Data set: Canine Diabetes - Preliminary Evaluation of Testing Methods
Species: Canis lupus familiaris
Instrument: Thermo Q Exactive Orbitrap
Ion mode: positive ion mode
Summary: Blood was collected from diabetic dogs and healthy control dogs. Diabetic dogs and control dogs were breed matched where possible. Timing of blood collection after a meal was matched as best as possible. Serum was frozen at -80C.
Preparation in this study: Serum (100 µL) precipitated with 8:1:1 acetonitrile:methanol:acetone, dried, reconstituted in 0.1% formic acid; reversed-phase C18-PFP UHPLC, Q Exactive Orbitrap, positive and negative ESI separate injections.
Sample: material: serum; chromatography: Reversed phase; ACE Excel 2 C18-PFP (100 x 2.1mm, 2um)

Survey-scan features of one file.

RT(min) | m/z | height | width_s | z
11.60 | 89.5066 | 8.0e5 | 1 | -
11.61 | 82.0221 | 3.9e5 | 6 | -
11.61 | 544.3859 | 1.6e5 | 10 | 2
11.62 | 89.5066 | 8.4e5 | 2 | -
11.62 | 89.0081 | 2.5e5 | 2 | -
11.62 | 405.3004 | 1.7e5 | 9 | -
11.62 | 169.1219 | 1.6e5 | 4 | -
11.63 | 295.2260 | 9.2e5 | 3 | 1
11.64 | 348.2734 | 1.9e5 | 3 | 1
11.64 | 205.6138 | 1.1e6 | 4 | -
11.64 | 316.2474 | 1.6e5 | 2 | -
11.65 | 89.5066 | 8.1e5 | 2 | -
11.65 | 226.1269 | 2.7e5 | 3 | -
11.65 | 353.2290 | 1.2e6 | 4 | 1
11.65 | 313.2364 | 7.1e5 | 4 | 1
11.66 | 206.1156 | 2.3e5 | 4 | 2
11.66 | 522.3739 | 2.4e5 | 9 | 2
11.66 | 225.1479 | 1.8e5 | 3 | 1
11.66 | 90.5067 | 1.2e6 | 13 | -
11.66 | 348.2007 | 1.1e6 | 2 | 1
11.66 | 353.1561 | 6.9e5 | 2 | 1
11.66 | 91.5044 | 5.3e5 | 12 | -
11.66 | 113.0593 | 3.4e5 | 2 | -
11.68 | 470.3678 | 2.5e5 | 7 | 1
11.68 | 500.3602 | 2.7e5 | 10 | -
11.69 | 540.3649 | 4.6e5 | 4 | 1
11.69 | 704.5155 | 1.9e5 | 9 | -
11.69 | 104.1067 | 2.8e5 | 5 | -
11.69 | 89.0081 | 2.7e5 | 3 | -
11.70 | 89.5066 | 8.8e5 | 3 | -
11.71 | 82.0221 | 3.7e5 | 2 | -
11.71 | 89.0081 | 2.5e5 | 1 | -
11.72 | 478.8489 | 1.9e5 | 10 | -
11.74 | 478.3474 | 3.7e5 | 9 | -
11.74 | 660.4885 | 2.1e5 | 9 | -
11.75 | 447.3096 | 3.2e5 | 2 | 1
11.76 | 89.5066 | 8.9e5 | 3 | -
11.76 | 82.0221 | 3.6e5 | 3 | -
11.78 | 89.0081 | 2.5e5 | 2 | -
11.79 | 456.3341 | 3.9e5 | 9 | 2
11.79 | 595.4206 | 1.8e5 | 8 | -
11.79 | 309.1299 | 1.2e6 | 2 | 1
11.79 | 304.1746 | 7.3e5 | 2 | 1
11.79 | 113.0594 | 5.4e5 | 2 | 1
11.81 | 89.0081 | 2.4e5 | 2 | -
11.82 | 70.0125 | 4.2e5 | 4 | -
11.82 | 89.5066 | 9.3e5 | 4 | -
11.82 | 378.2394 | 2.3e5 | 2 | 1
11.83 | 426.3415 | 1.8e5 | 5 | 1
11.83 | 616.4624 | 2.6e5 | 8 | 1
11.83 | 573.4064 | 2.3e5 | 9 | 2
11.83 | 434.8226 | 1.9e5 | 10 | -
11.85 | 89.0081 | 2.9e5 | 2 | -
11.85 | 209.1532 | 1.8e5 | 3 | 1
11.86 | 89.5066 | 9.2e5 | 2 | -
11.86 | 82.0221 | 3.8e5 | 10 | -
11.86 | 89.0081 | 3.2e5 | 1 | -
11.86 | 102.0066 | 2.4e5 | 26 | -
11.87 | 91.5044 | 6.2e5 | 16 | -
11.87 | 102.0622 | 1.9e5 | 5 | -
11.87 | 102.0081 | 1.8e5 | 2 | -
11.87 | 99.0137 | 1.6e5 | 1 | -
11.88 | 89.5066 | 9.5e5 | 1 | -
11.88 | 188.0614 | 1.7e5 | 3 | 2
11.89 | 434.3210 | 4.0e5 | 10 | -
11.89 | 551.3944 | 3.5e5 | 9 | 2
11.89 | 214.0891 | 2.5e5 | 2 | 1
11.89 | 482.3680 | 3.8e5 | 5 | -
11.90 | 412.8093 | 1.7e5 | 7 | -
11.90 | 89.5066 | 9.1e5 | 2 | -
11.91 | 171.1377 | 1.6e5 | 5 | -
11.91 | 529.8831 | 2.4e5 | 9 | -
11.91 | 282.2055 | 1.5e5 | 2 | 1
11.93 | 412.3077 | 2.9e5 | 9 | 1
11.93 | 89.5066 | 9.0e5 | 2 | -
11.93 | 70.0125 | 3.9e5 | 19 | -
11.93 | 89.0081 | 2.8e5 | 2 | -
11.95 | 529.3813 | 3.3e5 | 10 | -
11.95 | 572.4361 | 2.4e5 | 8 | 1
11.96 | 169.1583 | 2.1e5 | 3 | -
11.96 | 89.5066 | 9.3e5 | 2 | -
11.98 | 507.3684 | 4.5e5 | 9 | 2
11.98 | 84.0637 | 3.3e5 | 16 | -
11.98 | 624.4422 | 2.3e5 | 11 | 2
11.98 | 762.5563 | 1.9e5 | 9 | -
11.98 | 646.4545 | 1.9e5 | 8 | -
11.98 | 498.8549 | 1.6e5 | 9 | 2
12.01 | 485.8567 | 2.6e5 | 10 | -
12.01 | 82.0221 | 3.5e5 | 16 | -
12.01 | 89.0081 | 2.8e5 | 1 | -
12.01 | 476.8419 | 1.9e5 | 9 | 1
12.03 | 89.0081 | 3.0e5 | 3 | -
12.04 | 89.5066 | 9.7e5 | 5 | -
12.04 | 485.3552 | 4.8e5 | 10 | -
12.04 | 602.4284 | 2.8e5 | 9 | 2
12.05 | 718.5303 | 2.3e5 | 9 | -
12.05 | 528.4099 | 2.3e5 | 7 | -
12.05 | 296.2552 | 2.1e5 | 2 | 1
12.08 | 185.1532 | 2.8e5 | 4 | 1
12.08 | 580.4157 | 3.2e5 | 10 | 1
12.08 | 465.8198 | 1.6e5 | 9 | -
12.09 | 89.0081 | 3.2e5 | 3 | -
12.09 | 102.0610 | 1.9e5 | 15 | -
12.09 | 463.8438 | 2.5e5 | 10 | 2
12.10 | 89.5066 | 1.0e6 | 3 | -
12.10 | 454.8288 | 2.1e5 | 9 | 1
12.10 | 102.0065 | 1.9e5 | 14 | -
12.11 | 230.2473 | 6.2e5 | 2 | 1
12.11 | 277.1792 | 7.9e5 | 2 | 1
12.11 | 262.1431 | 3.4e5 | 2 | 1
12.12 | 463.3420 | 5.1e5 | 9 | -
12.12 | 580.9170 | 2.1e5 | 10 | -
12.12 | 544.3391 | 3.0e5 | 10 | 1
12.14 | 89.5066 | 1.0e6 | 1 | -
12.14 | 89.0081 | 3.0e5 | 2 | -
12.15 | 558.9040 | 2.4e5 | 10 | 2
12.16 | 558.4022 | 3.9e5 | 10 | 1
12.16 | 674.5043 | 2.1e5 | 10 | -
12.16 | 333.1663 | 1.6e5 | 2 | 1
12.17 | 441.3288 | 4.6e5 | 9 | -
12.17 | 216.0958 | 2.3e5 | 2 | 2
12.17 | 153.1272 | 1.9e5 | 3 | -
12.18 | 171.1376 | 5.8e5 | 3 | 1
12.18 | 70.0125 | 3.3e5 | 6 | -
12.18 | 432.8156 | 1.7e5 | 9 | 2
12.18 | 186.2213 | 2.7e5 | 3 | 1
12.18 | 209.1532 | 2.2e5 | 4 | 1
12.19 | 89.0081 | 2.8e5 | 2 | -
12.19 | 227.2000 | 1.7e5 | 3 | -
12.21 | 441.8306 | 2.0e5 | 9 | -
12.21 | 89.5066 | 9.7e5 | 2 | -
12.22 | 527.8760 | 1.8e5 | 9 | -
12.23 | 653.4623 | 2.0e5 | 11 | -
12.23 | 536.3897 | 4.2e5 | 9 | 2
12.24 | 631.4456 | 2.3e5 | 7 | -
12.24 | 419.3156 | 2.9e5 | 10 | 2
12.24 | 484.3834 | 1.6e5 | 6 | -
12.25 | 89.0081 | 3.2e5 | 3 | -
12.25 | 630.4777 | 2.2e5 | 8 | -
12.25 | 514.3763 | 4.8e5 | 10 | 2
12.25 | 631.9508 | 1.9e5 | 9 | 2
12.25 | 376.2010 | 1.7e5 | 4 | 1
12.25 | 410.8019 | 1.7e5 | 8 | -
12.26 | 102.0610 | 1.6e5 | 38 | -
12.27 | 89.5066 | 1.1e6 | 1 | -
12.27 | 82.0221 | 3.4e5 | 30 | -
12.27 | 302.2140 | 2.3e5 | 2 | -
12.27 | 520.3383 | 1.9e5 | 10 | -
12.27 | 102.0073 | 1.8e5 | 11 | -
12.29 | 89.0081 | 3.0e5 | 2 | -
12.29 | 540.4097 | 2.6e5 | 5 | 1
12.29 | 505.8629 | 2.1e5 | 9 | 1
12.30 | 89.5066 | 9.5e5 | 2 | -
12.31 | 89.0081 | 3.1e5 | 1 | -
12.31 | 70.0125 | 3.4e5 | 33 | -
12.32 | 110.0714 | 1.8e5 | 99 | -
12.32 | 391.3049 | 1.6e5 | 2 | 1
12.32 | 609.4363 | 2.9e5 | 9 | 2
12.32 | 413.2864 | 2.2e5 | 2 | 1
12.33 | 483.8498 | 2.1e5 | 9 | -
12.34 | 199.1689 | 1.6e5 | 5 | -
12.34 | 492.3632 | 4.9e5 | 9 | 2
12.34 | 502.2920 | 4.1e5 | 3 | 1
12.34 | 587.4219 | 3.3e5 | 9 | 2
12.34 | 111.1165 | 2.0e5 | 2 | -
12.34 | 776.5720 | 1.7e5 | 9 | -
12.35 | 89.5066 | 9.9e5 | 1 | -
12.35 | 129.1272 | 7.5e5 | 2 | 1
12.35 | 183.1741 | 1.9e5 | 8 | -
12.36 | 327.0072 | 2.3e5 | 3 | -
12.36 | 329.0042 | 2.2e5 | 3 | -
12.36 | 89.0081 | 3.2e5 | 2 | -
12.38 | 357.2779 | 4.0e5 | 2 | 1
12.39 | 89.5066 | 1.0e6 | 2 | -
12.39 | 149.0231 | 1.7e5 | 2 | -
12.40 | 177.0543 | 7.1e5 | 2 | 1
12.40 | 223.0959 | 6.8e5 | 2 | 1
12.40 | 89.5066 | 9.9e5 | 1 | -
12.40 | 354.2841 | 8.9e5 | 3 | 1
12.40 | 682.4838 | 1.6e5 | 10 | 1
12.41 | 84.0637 | 3.6e5 | 25 | -
12.41 | 380.2550 | 5.4e5 | 2 | 1
12.41 | 565.4099 | 3.7e5 | 9 | 1
12.41 | 660.4701 | 1.8e5 | 9 | -
12.41 | 586.4515 | 1.8e5 | 8 | -
12.42 | 461.8365 | 1.7e5 | 8 | 1
12.43 | 565.9117 | 2.3e5 | 9 | -
12.43 | 272.2577 | 1.6e5 | 3 | 1
12.43 | 470.3499 | 4.5e5 | 10 | 2
12.44 | 191.1426 | 8.4e5 | 2 | 1
12.44 | 91.5044 | 8.1e5 | 28 | -
12.44 | 89.0081 | 4.0e5 | 1 | -
12.45 | 732.5459 | 1.7e5 | 9 | 1
12.47 | 89.0081 | 3.6e5 | 2 | -
12.47 | 89.5066 | 1.1e6 | 5 | -
12.47 | 91.5044 | 8.5e5 | 2 | -
12.47 | 99.0138 | 1.6e5 | 11 | -
12.49 | 543.3966 | 3.7e5 | 9 | -
12.49 | 278.2083 | 3.0e5 | 10 | 1
12.49 | 638.4574 | 2.1e5 | 10 | 2
